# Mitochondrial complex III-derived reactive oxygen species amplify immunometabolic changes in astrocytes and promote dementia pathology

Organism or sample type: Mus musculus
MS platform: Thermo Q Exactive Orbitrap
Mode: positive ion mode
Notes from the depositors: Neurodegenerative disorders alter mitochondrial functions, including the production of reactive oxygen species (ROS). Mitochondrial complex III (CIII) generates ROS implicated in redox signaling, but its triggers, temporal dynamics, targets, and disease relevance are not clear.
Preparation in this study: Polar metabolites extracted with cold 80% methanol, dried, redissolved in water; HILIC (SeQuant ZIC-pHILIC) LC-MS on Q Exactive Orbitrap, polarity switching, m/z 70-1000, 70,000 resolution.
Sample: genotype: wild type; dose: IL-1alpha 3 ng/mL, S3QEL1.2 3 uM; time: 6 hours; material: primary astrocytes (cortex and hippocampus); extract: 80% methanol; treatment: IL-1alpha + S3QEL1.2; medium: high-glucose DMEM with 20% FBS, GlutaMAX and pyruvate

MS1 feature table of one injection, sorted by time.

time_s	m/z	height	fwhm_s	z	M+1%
715	182.081	7.9e4	83	-	-
715	306.058	7.4e4	12	-	-
715	202.071	7.3e4	15	-	-
715	393.297	5.2e4	16	-	-
715	391.101	5.1e4	11	-	-
715	284.085	4.8e4	9	-	-
715	216.066	3.9e4	17	-	-
715	125.000	3.4e4	24	-	-
715	133.097	3.4e4	13	-	-
715	133.061	3.2e4	10	-	-
715	301.016	3.1e4	7	-	-
715	140.034	2.9e4	22	-	-
716	175.119	3.9e5	48	1	9
716	219.134	2.9e5	12	-	-
716	206.152	2.0e5	28	-	-
716	220.003	1.8e5	13	-	-
716	344.059	1.2e5	10	-	-
716	220.081	1.2e5	21	-	-
716	186.034	9.9e4	52	-	-
716	184.082	9.2e4	27	-	-
716	343.011	8.5e4	12	-	-
716	322.025	7.9e4	9	-	-
716	358.003	7.8e4	9	-	-
716	401.071	7.0e4	6	-	-
716	284.053	7.0e4	18	-	-
716	377.035	6.0e4	7	-	-
716	353.114	5.7e4	12	-	-
716	290.145	5.6e4	12	-	-
716	443.082	5.0e4	9	-	-
716	179.982	4.9e4	10	-	-
716	137.082	3.9e4	157	-	-
716	129.102	3.7e4	28	-	-
716	388.998	3.2e4	5	-	-
716	161.993	3.2e4	9	-	-
716	126.128	2.9e4	16	-	-
717	260.053	4.0e5	11	-	-
717	314.039	3.1e5	10	-	-
717	247.140	2.0e5	12	-	-
717	424.064	1.4e5	7	-	-
717	302.063	1.2e5	17	-	-
717	455.059	8.8e4	7	-	-
717	375.053	8.0e4	11	-	-
717	261.120	7.5e4	20	-	-
717	477.042	6.9e4	7	-	-
717	259.128	5.8e4	11	-	-
717	479.004	4.9e4	6	-	-
717	304.087	4.9e4	17	-	-
717	449.109	4.8e4	13	-	-
717	344.007	4.7e4	7	-	-
717	334.124	4.4e4	11	-	-
717	265.043	4.3e4	11	-	-
717	289.079	4.2e4	11	-	-
717	192.123	3.9e4	15	-	-
717	184.084	3.8e4	11	-	-
717	191.139	3.5e4	10	-	-
718	105.042	3.4e5	21	-	-
718	140.011	3.3e5	12	-	-
718	336.021	2.7e5	10	-	-
718	98.984	2.0e5	12	-	-
718	305.027	1.9e5	11	-	-
718	216.985	1.2e5	12	-	-
718	190.047	1.1e5	12	-	-
718	325.092	9.9e4	13	-	-
718	308.217	8.7e4	27	-	-
718	374.006	7.3e4	9	-	-
718	272.980	6.1e4	12	-	-
718	250.998	5.9e4	9	-	-
718	327.008	5.2e4	26	-	-
718	209.059	4.9e4	7	-	-
718	345.034	4.8e4	6	-	-
718	261.155	4.3e4	10	-	-
718	265.058	4.2e4	15	-	-
718	335.135	4.0e4	9	-	-
718	367.016	3.8e4	7	-	-
718	224.066	3.7e4	7	-	-
718	247.092	3.0e4	13	-	-
720	176.066	1.8e5	12	-	-
720	198.087	1.6e5	11	-	-
720	187.071	1.1e5	13	-	-
720	185.990	9.7e4	16	-	-
720	198.037	8.8e4	10	-	-
720	314.095	7.8e4	10	-	-
720	257.074	7.6e4	9	-	-
720	289.161	5.4e4	12	-	-
720	411.160	4.3e4	6	-	-
720	163.071	4.3e4	9	-	-
720	263.049	3.7e4	24	-	-
720	176.091	3.5e4	48	-	-
720	218.066	3.2e4	6	-	-
721	191.066	3.0e5	13	-	-
721	245.056	1.3e5	10	-	-
721	204.123	2.8e4	11	-	-
722	406.038	1.7e5	7	-	-
722	492.125	1.6e5	12	1	20
722	494.081	9.3e4	6	-	-
722	569.055	6.1e4	14	-	-
722	267.097	5.5e4	16	-	-
722	255.064	3.2e4	5	-	-
722	94.045	2.9e4	17	-	-
723	375.043	2.4e5	10	-	-
723	384.056	1.0e5	9	-	-
723	413.028	8.3e4	7	-	-
723	414.075	8.2e4	7	-	-
723	120.081	6.2e4	144	-	-
723	134.027	4.6e4	15	-	-
723	503.149	4.0e4	5	-	-
723	397.025	4.0e4	7	-	-
723	217.082	4.0e4	10	-	-
723	290.134	3.2e4	17	-	-
723	140.082	3.1e4	29	-	-
723	130.097	2.9e4	10	-	-
723	181.028	2.7e4	13	-	-
724	564.097	2.6e5	10	1	17
724	136.048	8.5e4	14	-	-
724	586.080	6.4e4	6	-	-
724	312.002	4.8e4	15	-	-
724	780.090	2.8e4	6	-	-
726	195.016	1.1e5	11	-	-
726	775.132	8.3e4	7	-	-
726	275.039	5.8e4	12	-	-
726	446.128	4.8e4	10	-	-
726	661.055	4.7e4	14	-	-
726	467.043	4.6e4	11	-	-
726	468.182	4.6e4	12	-	-
726	461.034	4.3e4	9	-	-
726	618.272	4.1e4	11	-	-
726	207.081	3.7e4	17	-	-
726	241.227	3.3e4	126	-	-
727	213.040	3.6e5	10	-	-
727	519.126	2.6e5	12	1	19
727	656.096	2.3e5	9	-	-
727	395.109	1.9e5	10	-	-
727	845.149	1.4e5	6	-	-
727	434.110	1.1e5	9	-	-
727	316.065	7.5e4	12	-	-
727	867.130	6.4e4	6	-	-
727	270.096	6.2e4	10	-	-
727	118.090	5.9e4	344	-	-
727	120.090	4.4e4	359	-	-
727	676.069	4.4e4	5	-	-
727	256.006	3.9e4	14	-	-
727	300.143	3.9e4	7	-	-
727	405.067	3.5e4	7	-	-
727	505.027	3.4e4	6	-	-
727	814.686	3.4e4	27	-	-
727	123.979	3.2e4	6	-	-
727	231.124	3.2e4	94	-	-
727	257.041	3.0e4	10	-	-
727	786.599	3.0e4	10	-	-
728	290.020	3.7e5	14	-	-
728	639.072	2.3e5	11	1	20
728	325.101	1.5e5	10	-	-
728	483.045	1.3e5	10	-	-
728	250.092	1.1e5	12	-	-
728	194.032	1.0e5	9	-	-
728	850.107	9.6e4	9	-	-
728	315.079	8.9e4	10	-	-
728	343.112	6.5e4	6	-	-
728	122.995	4.8e4	9	-	-
728	285.121	4.3e4	23	-	-
728	264.047	4.0e4	10	-	-
728	732.608	3.2e4	16	-	-
728	732.552	2.9e4	11	-	-
729	114.066	4.2e5	23	-	-
729	212.034	2.2e5	11	-	-
729	826.189	1.2e5	11	1	26
729	237.996	1.2e5	16	-	-
729	249.999	9.0e4	15	-	-
729	535.094	6.4e4	11	-	-
729	212.026	5.7e4	6	-	-
729	262.139	5.0e4	17	-	-
731	491.032	5.7e4	15	-	-
731	304.161	5.2e4	11	-	-
731	416.117	3.9e4	6	-	-
731	510.027	3.7e4	11	-	-
731	164.143	3.0e4	28	-	-
731	212.024	2.9e4	9	-	-
732	160.076	3.7e5	26	1	11
732	177.102	2.0e5	25	-	-
732	117.102	4.1e4	43	-	-
732	960.143	3.7e4	6	-	-
732	129.102	3.5e4	11	-	-
732	787.667	2.8e4	16	-	-
732	316.015	2.8e4	10	-	-
732	154.086	2.7e4	9	-	-
733	263.123	4.2e5	10	1	10
733	819.123	3.7e5	10	1	24
733	324.128	2.5e5	11	-	-
733	295.149	2.5e5	39	1	12
733	841.105	1.8e5	9	1	23
733	450.018	1.1e5	22	-	-
733	112.050	9.9e4	21	-	-
733	616.044	9.5e4	10	-	-
733	263.087	8.3e4	12	-	-
733	227.060	6.8e4	21	-	-
733	285.069	5.5e4	7	-	-
733	307.083	5.0e4	38	-	-
733	184.048	4.0e4	15	-	-
733	278.087	4.0e4	10	-	-
733	306.118	3.8e4	7	-	-
733	287.009	3.8e4	5	-	-
733	762.593	3.2e4	39	-	-
733	181.028	3.1e4	7	-	-
734	271.035	2.1e5	9	-	-
734	183.061	1.2e5	88	-	-
734	291.155	1.2e5	11	-	-
734	314.084	7.6e4	10	-	-
734	262.038	7.5e4	17	-	-
734	637.136	6.9e4	10	-	-
734	863.087	4.1e4	6	-	-
734	351.040	3.9e4	11	-	-
734	206.027	2.9e4	7	-	-
736	296.097	9.0e4	14	-	-
736	118.082	5.4e4	44	-	-
736	385.127	4.3e4	9	-	-
736	646.044	3.9e4	7	-	-
736	771.088	3.8e4	5	-	-
737	338.076	2.8e5	10	-	-
737	422.035	2.8e5	14	-	-
737	405.009	2.0e5	13	-	-
737	652.052	1.4e5	7	1	18
737	381.150	1.1e5	10	-	-
737	353.983	4.8e4	9	-	-
737	948.213	4.6e4	6	-	-
737	346.125	4.2e4	9	-	-
737	346.040	3.6e4	7	-	-
738	203.048	1.8e5	10	-	-
738	411.160	1.2e5	12	-	-
738	293.097	1.2e5	7	-	-
738	749.106	8.9e4	12	-	-
738	126.066	5.5e4	167	-	-
738	357.055	4.6e4	5	-	-
738	948.464	4.1e4	6	-	-
738	288.064	3.8e4	5	-	-
739	499.116	3.9e5	15	1	20
739	529.919	1.1e5	5	-	-
739	248.087	8.6e4	12	-	-
739	150.079	6.0e4	21	-	-
739	253.008	5.4e4	8	-	-
739	241.048	4.5e4	10	-	-
739	160.060	3.3e4	42	-	-
739	206.066	2.8e4	11	-	-
741	447.067	3.9e5	15	1	13
741	706.064	2.9e5	7	1	25
741	459.902	1.9e5	8	-	-
741	221.076	1.8e5	11	-	-
741	127.039	1.5e5	21	-	-
741	349.054	1.3e5	11	-	-
741	389.131	9.3e4	13	-	-
741	156.065	3.8e4	33	-	-
741	81.033	3.3e4	143	-	-
742	263.027	2.4e5	34	1	12
742	292.102	2.2e5	8	-	-
742	274.092	2.0e5	8	-	-
742	231.026	1.9e5	11	-	-
742	248.052	6.9e4	15	-	-
742	140.070	5.8e4	13	-	-
742	82.048	4.6e4	143	-	-
742	221.017	3.2e4	26	-	-
742	560.950	3.1e4	6	-	-
743	300.983	2.9e5	23	-	-
743	203.006	1.4e5	33	-	-
743	247.047	8.2e4	43	-	-
743	97.028	5.0e4	23	-	-
743	811.729	4.1e4	28	-	-
743	469.105	3.6e4	8	-	-
743	378.849	2.7e4	13	-	-
744	490.891	1.0e5	18	-	-
744	348.070	9.3e4	19	-	-
744	703.871	6.4e4	16	-	-
744	316.906	5.8e4	29	-	-
744	202.107	5.2e4	65	-	-
744	435.891	4.9e4	24	-	-
744	124.076	4.6e4	355	-	-
744	145.985	4.0e4	39	-	-
744	222.957	3.2e4	18	-	-
744	213.159	2.9e4	50	-	-
745	146.980	3.6e5	48	-	-
745	399.904	2.4e5	24	-	-
745	392.914	1.7e5	18	-	-
745	409.941	1.5e5	17	-	-
745	636.758	9.9e4	23	-	-
745	605.894	9.1e4	17	-	-
745	588.868	6.5e4	16	-	-
745	244.033	6.4e4	22	-	-
745	801.847	5.4e4	17	-	-
745	181.037	4.6e4	12	-	-
745	284.079	4.0e4	38	-	-
745	402.904	3.9e4	15	-	-
745	686.844	3.9e4	11	-	-
745	194.048	3.4e4	22	-	-
745	259.956	3.3e4	16	-	-
745	250.047	3.3e4	22	-	-
747	294.937	1.9e5	18	-	-
747	311.964	1.6e5	16	-	-
747	507.918	1.5e5	16	-	-
747	192.039	1.4e5	13	-	-
747	213.987	1.3e5	16	-	-
747	266.966	8.2e4	15	-	-
747	256.927	7.7e4	23	-	-
747	341.003	6.9e4	13	-	-
747	187.000	5.1e4	15	-	-
747	252.053	5.0e4	22	-	-
747	322.992	4.9e4	15	-	-
747	196.037	4.3e4	31	-	-
747	899.825	4.3e4	18	-	-
747	301.984	4.3e4	23	-	-
747	512.860	3.2e4	28	-	-
747	536.165	3.1e4	59	-	-
747	713.752	3.0e4	12	-	-
747	238.916	2.8e4	15	-	-
748	396.860	8.5e4	32	-	-
748	300.084	6.7e4	15	-	-
748	475.843	5.6e4	19	-	-
748	122.027	4.3e4	30	-	-
748	172.037	4.0e4	29	-	-
748	302.923	3.7e4	17	-	-
749	653.785	2.9e5	19	-	-
749	155.010	2.1e5	29	-	-
749	233.059	2.0e5	17	-	-
749	556.793	2.0e5	23	-	-
749	620.799	1.6e5	26	-	-
749	193.032	1.6e5	16	-	-
749	514.836	1.2e5	32	-	-
749	417.927	9.1e4	24	-	-
749	493.853	6.8e4	36	-	-
749	213.015	5.3e4	18	-	-
749	619.803	4.8e4	18	-	-
749	170.012	4.5e4	12	-	-
749	205.154	4.4e4	26	-	-
749	629.840	4.0e4	37	-	-
749	150.055	3.1e4	63	-	-
749	612.813	2.8e4	22	-	-
750	353.920	3.7e5	32	1	6
750	573.819	2.4e5	28	-	-
750	476.826	1.7e5	27	-	-
750	395.876	1.4e5	22	-	-
750	150.040	1.2e5	19	-	-
750	637.826	1.0e5	27	-	-
750	318.883	5.9e4	22	-	-
750	616.759	4.2e4	21	-	-
750	302.980	3.9e4	22	-	-
750	112.039	3.7e4	347	-	-
750	243.143	3.7e4	16	-	-
750	680.765	2.8e4	34	-	-
751	100.021	1.4e5	17	-	-
751	634.782	7.0e4	31	-	-
751	229.227	5.4e4	250	-	-
751	192.018	3.9e4	6	-	-
751	633.786	3.4e4	11	-	-
751	102.037	3.0e4	10	-	-
753	658.740	1.7e5	29	-	-
753	200.032	7.2e4	15	-	-
753	320.934	5.3e4	21	-	-
753	228.232	4.1e4	354	-	-
753	794.702	4.0e4	23	-	-
753	188.091	4.0e4	97	-	-
753	338.890	3.6e4	34	-	-
754	242.642	1.2e5	20	-	-
754	205.118	4.9e4	15	-	-
754	154.050	3.4e4	113	-	-
755	498.877	3.8e4	19	-	-
755	140.034	3.5e4	168	-	-
755	125.090	3.2e4	235	-	-
756	260.053	2.2e5	13	-	-
756	145.049	1.7e5	13	-	-
756	337.893	7.6e4	28	-	-
756	382.959	4.0e4	14	-	-
756	520.846	3.4e4	22	-	-
756	636.829	3.0e4	16	-	-
757	118.082	4.8e4	43	-	-
757	480.936	4.3e4	16	-	-
757	284.052	4.2e4	18	-	-
757	207.005	3.2e4	16	-	-
759	278.063	1.2e5	20	-	-
759	190.071	1.1e5	47	-	-
759	109.028	4.1e4	21	-	-
759	224.128	3.2e4	220	-	-
760	531.863	1.1e5	37	-	-
760	642.781	6.4e4	31	-	-
760	422.882	5.6e4	29	-	-
760	210.133	4.9e4	54	-	-
760	263.052	3.1e4	13	-	-
760	718.707	3.1e4	27	-	-
760	206.066	3.1e4	16	-	-
761	654.767	1.0e5	39	-	-
761	218.943	8.4e4	36	-	-
761	120.966	5.8e4	39	-	-
761	161.992	3.9e4	39	-	-
761	308.109	3.6e4	5	-	-
761	136.021	3.5e4	37	-	-
761	440.846	3.4e4	31	-	-
762	562.154	1.4e5	16	1	22
762	578.774	1.2e5	39	-	-
762	656.764	4.8e4	37	-	-
762	180.086	3.5e4	44	-	-
762	284.011	3.0e4	32	-	-
762	110.071	2.9e4	30	-	-
762	225.016	2.9e4	14	-	-
762	111.079	2.8e4	25	-	-
